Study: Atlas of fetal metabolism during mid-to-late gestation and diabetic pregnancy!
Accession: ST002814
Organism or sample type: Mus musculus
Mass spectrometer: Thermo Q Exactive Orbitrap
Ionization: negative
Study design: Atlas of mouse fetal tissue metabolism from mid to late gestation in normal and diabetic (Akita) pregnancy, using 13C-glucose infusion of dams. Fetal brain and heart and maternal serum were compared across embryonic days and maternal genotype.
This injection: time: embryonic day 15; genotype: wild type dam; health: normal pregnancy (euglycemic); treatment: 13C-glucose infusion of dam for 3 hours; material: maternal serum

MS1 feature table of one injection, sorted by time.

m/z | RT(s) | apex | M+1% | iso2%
194.9045 | 1378 | 4.9e4 | - | -
496.8352 | 1378 | 1.4e4 | - | -
388.8901 | 1378 | 1.2e4 | - | -
458.8370 | 1378 | 1.1e4 | - | -
207.0107 | 1378 | 1.0e4 | - | -
173.9561 | 1382 | 7.3e4 | 16 | -
174.9532 | 1382 | 4.7e4 | - | -
94.9889 | 1382 | 2.8e4 | - | -
94.9821 | 1382 | 1.8e4 | - | -
310.9008 | 1382 | 1.6e4 | - | -
219.2092 | 1382 | 1.0e4 | - | -
182.9378 | 1385 | 1.0e5 | - | -
184.9344 | 1385 | 3.3e4 | - | -
174.9456 | 1385 | 1.5e4 | - | -
166.0313 | 1385 | 1.4e4 | - | -
194.0284 | 1385 | 1.0e4 | - | -
94.9686 | 1388 | 3.2e4 | - | -
484.8775 | 1388 | 1.7e4 | - | -
510.8736 | 1388 | 1.4e4 | - | -
315.0400 | 1388 | 1.4e4 | - | -
183.0269 | 1395 | 9.8e4 | - | -
183.0021 | 1395 | 1.5e4 | - | -
242.1022 | 1398 | 1.1e4 | - | -
79.9554 | 1402 | 2.1e4 | - | -
165.9958 | 1402 | 1.7e4 | - | -
492.8685 | 1402 | 1.3e4 | - | -
233.1898 | 1402 | 1.2e4 | - | -
226.1799 | 1405 | 1.3e4 | - | -
380.8606 | 1405 | 1.2e4 | - | -
182.9560 | 1409 | 1.1e5 | - | -
184.9510 | 1409 | 3.2e4 | - | -
182.9458 | 1412 | 3.3e4 | - | -
219.1385 | 1412 | 1.2e4 | - | -
191.0182 | 1415 | 2.0e5 | - | -
192.0215 | 1415 | 4.8e4 | - | -
343.0620 | 1415 | 3.7e4 | - | -
193.0249 | 1415 | 3.0e4 | - | -
189.1303 | 1415 | 2.8e4 | - | -
235.9523 | 1415 | 2.8e4 | - | -
167.0522 | 1415 | 1.3e4 | - | -
184.9426 | 1415 | 1.0e4 | - | -
414.8741 | 1415 | 1.0e4 | - | -
208.9335 | 1419 | 2.0e4 | - | -
95.0042 | 1419 | 1.9e4 | - | -
133.0642 | 1419 | 1.4e4 | - | -
160.0752 | 1419 | 1.3e4 | - | -
288.0569 | 1419 | 1.2e4 | - | -
632.1699 | 1419 | 1.1e4 | - | -
183.0027 | 1419 | 1.1e4 | - | -
182.8984 | 1422 | 1.3e5 | - | -
182.9710 | 1422 | 9.0e4 | - | -
182.9984 | 1422 | 2.6e4 | - | -
182.9869 | 1426 | 1.0e5 | - | -
411.0880 | 1426 | 4.3e4 | 22 | -
169.0853 | 1426 | 1.1e4 | - | -
184.9321 | 1429 | 4.3e4 | - | -
436.8556 | 1429 | 1.1e4 | - | -
182.9371 | 1436 | 1.2e5 | - | -
182.9543 | 1436 | 1.0e5 | - | -
184.9516 | 1440 | 3.4e4 | - | -
169.0855 | 1440 | 1.5e4 | - | -
137.9389 | 1444 | 5.2e4 | - | -
183.0284 | 1447 | 1.3e5 | - | -
343.9933 | 1447 | 1.2e5 | - | -
185.0258 | 1447 | 4.6e4 | - | -
95.0034 | 1447 | 2.7e4 | - | -
166.1089 | 1447 | 1.8e4 | - | -
357.8826 | 1447 | 1.2e4 | - | -
135.9435 | 1451 | 1.3e5 | - | -
182.9708 | 1451 | 9.6e4 | - | -
182.8961 | 1454 | 1.3e5 | - | -
184.8919 | 1454 | 3.9e4 | - | -
344.0043 | 1461 | 3.5e4 | - | -
182.9446 | 1461 | 3.4e4 | - | -
184.9760 | 1461 | 1.1e4 | - | -
277.1828 | 1465 | 1.0e4 | - | -
184.9671 | 1469 | 6.5e4 | - | -
171.4975 | 1469 | 2.0e4 | - | -
344.9965 | 1469 | 1.2e4 | - | -
182.9349 | 1472 | 1.4e5 | - | -
182.9872 | 1472 | 1.2e5 | - | -
184.9333 | 1472 | 4.3e4 | - | -
184.9915 | 1472 | 1.2e4 | - | -
183.0304 | 1475 | 8.5e4 | - | -
79.9553 | 1475 | 2.1e4 | - | -
169.0856 | 1475 | 1.6e4 | - | -
166.0774 | 1483 | 1.7e4 | - | -
166.0602 | 1483 | 1.4e4 | - | -
257.2384 | 1483 | 1.2e4 | - | -
94.9687 | 1486 | 2.3e4 | - | -
184.9303 | 1490 | 4.3e4 | - | -
182.9416 | 1490 | 1.9e4 | - | -
94.9550 | 1493 | 1.8e4 | - | -
184.9854 | 1497 | 4.1e4 | - | -
439.8739 | 1497 | 1.2e4 | - | -
502.8444 | 1497 | 1.2e4 | - | -
291.0823 | 1500 | 2.2e4 | - | -
480.8626 | 1504 | 1.4e4 | - | -
94.9695 | 1508 | 2.4e4 | - | -
166.0309 | 1508 | 2.1e4 | - | -
221.0808 | 1508 | 1.1e4 | - | -
424.9109 | 1508 | 1.0e4 | - | -
182.9959 | 1511 | 4.5e4 | - | -
94.9913 | 1511 | 4.0e4 | - | -
216.9636 | 1511 | 1.3e4 | - | -
197.0807 | 1511 | 1.1e4 | - | -
184.9767 | 1515 | 1.0e4 | - | -
184.9428 | 1518 | 1.2e4 | - | -
184.9874 | 1522 | 4.4e4 | - | -
184.9510 | 1525 | 3.3e4 | - | -
182.9420 | 1525 | 1.7e4 | - | -
135.0647 | 1525 | 1.0e4 | - | -
106.0394 | 1529 | 2.6e4 | - | -
166.0598 | 1529 | 1.6e4 | - | -
182.9370 | 1536 | 1.4e5 | - | -
184.9253 | 1536 | 1.3e4 | - | -
182.8978 | 1540 | 1.4e5 | - | -
184.8933 | 1540 | 4.8e4 | - | -
94.9913 | 1540 | 3.1e4 | - | -
182.9802 | 1540 | 2.6e4 | - | -
166.0457 | 1540 | 1.5e4 | - | -
182.9870 | 1547 | 1.2e5 | - | -
184.9302 | 1547 | 4.2e4 | - | -
169.0855 | 1547 | 1.6e4 | - | -
184.9862 | 1550 | 4.6e4 | - | -
166.0754 | 1550 | 2.5e4 | - | -
167.0522 | 1550 | 1.9e4 | - | -
213.0141 | 1550 | 1.1e4 | - | -
94.9697 | 1561 | 1.5e4 | - | -
210.1123 | 1561 | 1.2e4 | - | -
208.0967 | 1561 | 1.1e4 | - | -
182.9791 | 1571 | 2.9e4 | - | -
79.9554 | 1571 | 2.4e4 | - | -
182.9427 | 1571 | 2.3e4 | - | -
185.0272 | 1585 | 4.3e4 | - | -
95.0040 | 1585 | 1.9e4 | - | -
166.0456 | 1588 | 1.9e4 | - | -
182.9872 | 1592 | 1.2e5 | - | -
184.9513 | 1592 | 3.4e4 | - | -
167.0521 | 1592 | 1.9e4 | - | -
94.9551 | 1595 | 1.2e4 | - | -
182.9345 | 1602 | 1.3e5 | - | -
184.8946 | 1602 | 3.4e4 | - | -
165.9976 | 1602 | 1.6e4 | - | -
169.0856 | 1606 | 1.7e4 | - | -
183.0287 | 1609 | 1.3e5 | - | -
183.0000 | 1613 | 1.7e4 | - | -
168.0288 | 1616 | 1.1e4 | - | -
79.9554 | 1619 | 2.7e4 | - | -
106.0395 | 1619 | 1.1e4 | - | -
182.9925 | 1626 | 7.3e4 | - | -
166.0290 | 1626 | 2.6e4 | - | -
184.9940 | 1626 | 1.5e4 | - | -
184.9425 | 1626 | 1.3e4 | - | -
182.9560 | 1637 | 1.1e5 | - | -
166.0457 | 1637 | 2.1e4 | - | -
183.0304 | 1647 | 8.4e4 | - | -
184.9260 | 1651 | 1.6e4 | - | -
